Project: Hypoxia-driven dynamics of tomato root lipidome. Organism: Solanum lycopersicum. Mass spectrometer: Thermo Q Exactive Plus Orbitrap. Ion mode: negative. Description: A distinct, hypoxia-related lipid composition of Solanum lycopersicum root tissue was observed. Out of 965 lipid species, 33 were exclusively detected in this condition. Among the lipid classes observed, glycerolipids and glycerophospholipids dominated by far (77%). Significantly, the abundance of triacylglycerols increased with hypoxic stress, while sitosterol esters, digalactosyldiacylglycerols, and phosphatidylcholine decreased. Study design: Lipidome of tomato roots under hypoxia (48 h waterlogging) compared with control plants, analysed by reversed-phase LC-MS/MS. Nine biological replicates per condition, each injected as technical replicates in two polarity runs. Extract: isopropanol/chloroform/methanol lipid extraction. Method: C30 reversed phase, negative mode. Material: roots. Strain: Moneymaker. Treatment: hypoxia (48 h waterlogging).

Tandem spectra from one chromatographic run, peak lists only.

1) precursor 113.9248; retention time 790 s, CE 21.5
68.9942, 94
69.9975, 100
78.1031, 5
113.9247, 33

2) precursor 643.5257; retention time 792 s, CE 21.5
68.9942, 12
112.9841, 100

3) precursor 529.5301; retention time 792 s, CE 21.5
74.8842, 1
223.2057, 1
240.2331, 4
241.2162, 3
244.2658, 3
266.2484, 12
270.2815, 5
282.2440, 3
305.3198, 1
344.9599, 1
481.5124, 2
497.5076, 2
499.5221, 7
529.5327, 100

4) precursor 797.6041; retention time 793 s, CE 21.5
81.9559, 6
241.2169, 23
288.2927, 68
466.2949, 5
737.5830, 100

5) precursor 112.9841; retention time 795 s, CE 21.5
68.9942, 100
112.9841, 11

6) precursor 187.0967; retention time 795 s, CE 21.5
125.0959, 38
131.1611, 4
143.8973, 6
154.0920, 4
158.8918, 9
159.8926, 8
187.0967, 100

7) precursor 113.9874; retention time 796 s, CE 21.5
68.9942, 100
69.9976, 75
97.9299, 5
113.9873, 16

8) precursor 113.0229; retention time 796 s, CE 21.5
68.9942, 100

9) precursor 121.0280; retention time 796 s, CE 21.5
51.4103, 4
70.1803, 12
70.1847, 21
71.5400, 4
71.8567, 4
72.4276, 4
85.3069, 4
94.0284, 5
106.4756, 4
115.7703, 4
121.0281, 100

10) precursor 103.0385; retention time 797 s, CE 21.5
52.9885, 13
57.0331, 100
59.0487, 24
74.9169, 11
103.0385, 28

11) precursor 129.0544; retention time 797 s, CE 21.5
53.9506, 54
82.0674, 55
85.0279, 100
114.9725, 71
129.0539, 74

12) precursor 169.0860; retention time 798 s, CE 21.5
71.0485, 9
125.0593, 8
125.0958, 100
169.0857, 28

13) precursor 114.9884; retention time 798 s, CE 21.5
53.0411, 8
68.9941, 94
97.9297, 21
99.9243, 100
114.9883, 14

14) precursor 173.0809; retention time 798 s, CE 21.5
59.0120, 10
80.8808, 7
82.8837, 8
99.9245, 9
111.0799, 44
119.9400, 7
173.0810, 100

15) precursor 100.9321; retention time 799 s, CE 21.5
62.9731, 2
79.8823, 2
100.9320, 100

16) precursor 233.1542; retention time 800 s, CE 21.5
53.9634, 1
70.9062, 4
70.9103, 6
83.0485, 3
90.0215, 2
233.1542, 100

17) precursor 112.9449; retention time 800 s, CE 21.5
68.9942, 100

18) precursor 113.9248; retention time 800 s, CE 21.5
59.9217, 4
68.9942, 100
69.9976, 86
70.8867, 24
83.9921, 4
113.9247, 69

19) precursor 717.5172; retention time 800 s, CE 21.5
255.2338, 30
256.2362, 29
257.2385, 19
258.2420, 7
279.2332, 68
280.2362, 98
281.2392, 78
282.2425, 23
391.2259, 20
415.2285, 7
453.2820, 8
454.2804, 9
671.4667, 46
717.5164, 100

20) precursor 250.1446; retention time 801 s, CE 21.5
71.1779, 19
79.1039, 4
85.5052, 3
134.9862, 5
250.1445, 100

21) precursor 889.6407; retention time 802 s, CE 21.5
78.9980, 81
90.0964, 82
160.0343, 75
522.2158, 81
857.4050, 100

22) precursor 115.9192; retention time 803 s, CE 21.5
99.9243, 11
115.9193, 100

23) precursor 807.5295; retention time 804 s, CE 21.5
189.9232, 2
743.3015, 3
807.5295, 100

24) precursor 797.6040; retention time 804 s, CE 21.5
81.9561, 5
241.2167, 20
288.2925, 65
466.2934, 5
737.5831, 100

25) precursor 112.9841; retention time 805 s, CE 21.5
68.9942, 100
112.9841, 10

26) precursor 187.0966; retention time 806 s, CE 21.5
125.0959, 46
142.8968, 10
143.8975, 10
158.8917, 11
159.8928, 19
187.0966, 100

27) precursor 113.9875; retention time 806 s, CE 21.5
55.0190, 6
68.9942, 100
69.9976, 78
113.9873, 12

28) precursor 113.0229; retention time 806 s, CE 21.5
68.9942, 100

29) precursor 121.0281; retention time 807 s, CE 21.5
56.1108, 5
71.1764, 23
98.3074, 5
103.6249, 5
121.0281, 100

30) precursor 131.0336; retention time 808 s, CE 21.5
52.9537, 23
61.0288, 24
85.0643, 41
87.0435, 100
99.9246, 61
113.9250, 76
131.0333, 39

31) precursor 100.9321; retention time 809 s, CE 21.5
99.9243, 34
100.9021, 3
100.9244, 32
100.9320, 100

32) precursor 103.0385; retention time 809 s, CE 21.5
56.0879, 16
57.0331, 100
59.0486, 18
85.0804, 16
103.0382, 30

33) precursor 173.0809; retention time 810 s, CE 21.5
52.9146, 7
59.0123, 13
111.0800, 57
115.9191, 9
116.9283, 7
145.0338, 9
161.0146, 8
173.0808, 100

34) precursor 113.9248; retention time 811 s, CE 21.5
53.0517, 6
68.9942, 100
69.9975, 88
70.8857, 38
97.9299, 12
113.9248, 97

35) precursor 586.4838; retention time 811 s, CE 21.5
91.0468, 3
374.7189, 4
404.2855, 3
586.4838, 100

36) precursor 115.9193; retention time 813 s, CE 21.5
99.9243, 10
115.9193, 100

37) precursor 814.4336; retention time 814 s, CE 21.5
89.8753, 4
141.9591, 9
196.8942, 5
279.2322, 5
293.9593, 4
528.4111, 5
754.3898, 28
796.4224, 10
814.4335, 100

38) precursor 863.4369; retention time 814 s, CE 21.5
112.9666, 12
235.8037, 11
453.2859, 12
509.1906, 18
511.2101, 24
535.2083, 16
555.2026, 100
579.1996, 29
599.9435, 13
771.4244, 51

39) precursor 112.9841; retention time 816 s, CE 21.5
68.9942, 100
112.9841, 11

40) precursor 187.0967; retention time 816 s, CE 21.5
79.9075, 4
79.9126, 4
125.0957, 49
142.8970, 10
143.8979, 11
158.8918, 9
159.8926, 10
187.0967, 100

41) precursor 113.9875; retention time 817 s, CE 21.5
53.9996, 5
68.9942, 100
69.9975, 80
97.9296, 7
113.9875, 20

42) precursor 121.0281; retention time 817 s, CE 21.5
60.1216, 4
70.3452, 19
70.3496, 16
81.7333, 4
90.7188, 4
108.4111, 5
121.0281, 100

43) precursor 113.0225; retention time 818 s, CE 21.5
68.9942, 100

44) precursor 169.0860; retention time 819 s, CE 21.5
64.0785, 6
83.9245, 6
125.0958, 100
169.0862, 33

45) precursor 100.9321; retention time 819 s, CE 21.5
61.0930, 3
100.9322, 100

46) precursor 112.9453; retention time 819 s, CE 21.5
68.9942, 100

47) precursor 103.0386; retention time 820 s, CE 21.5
57.0330, 100
59.0486, 14
100.9249, 13
103.0387, 29

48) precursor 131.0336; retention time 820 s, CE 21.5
85.0640, 28
87.0434, 100
93.0326, 28
96.8656, 24
99.9242, 36
113.9248, 83
131.0335, 66

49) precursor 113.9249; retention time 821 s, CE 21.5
68.9942, 100
69.9976, 90
113.9249, 36

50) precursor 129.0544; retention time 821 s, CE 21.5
52.8951, 35
62.8401, 28
68.4688, 31
72.6734, 30
79.3799, 36
85.0279, 56
94.3732, 29
97.2654, 100

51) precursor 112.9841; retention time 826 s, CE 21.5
68.9942, 100
112.9841, 10

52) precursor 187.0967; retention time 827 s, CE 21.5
54.9969, 5
125.0958, 47
132.8339, 4
142.8970, 7
158.8913, 8
159.8921, 13
184.7878, 4
187.0968, 100

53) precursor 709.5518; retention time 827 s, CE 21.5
241.2168, 33
288.2924, 100
438.2635, 5
709.5511, 46

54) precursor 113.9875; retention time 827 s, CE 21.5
59.0485, 5
68.9942, 100
69.9976, 95
91.8998, 5
113.9875, 21

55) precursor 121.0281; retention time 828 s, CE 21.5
52.4041, 4
52.7413, 3
57.7072, 3
68.1923, 4
71.1737, 15
71.1779, 8
83.0426, 3
85.3056, 3
103.5952, 3
121.0281, 100

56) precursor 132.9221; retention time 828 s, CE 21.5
100.9322, 7
115.9193, 100
116.9194, 5
132.9221, 22

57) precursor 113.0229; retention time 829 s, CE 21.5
68.9942, 100

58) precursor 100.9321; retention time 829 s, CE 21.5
99.9243, 31
100.9244, 34
100.9320, 100
101.0230, 3

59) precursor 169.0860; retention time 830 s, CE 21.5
50.9301, 5
71.0484, 9
125.0958, 100
169.0859, 32

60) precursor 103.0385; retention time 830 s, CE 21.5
57.0331, 53
59.0487, 18
70.0541, 100
103.0384, 22
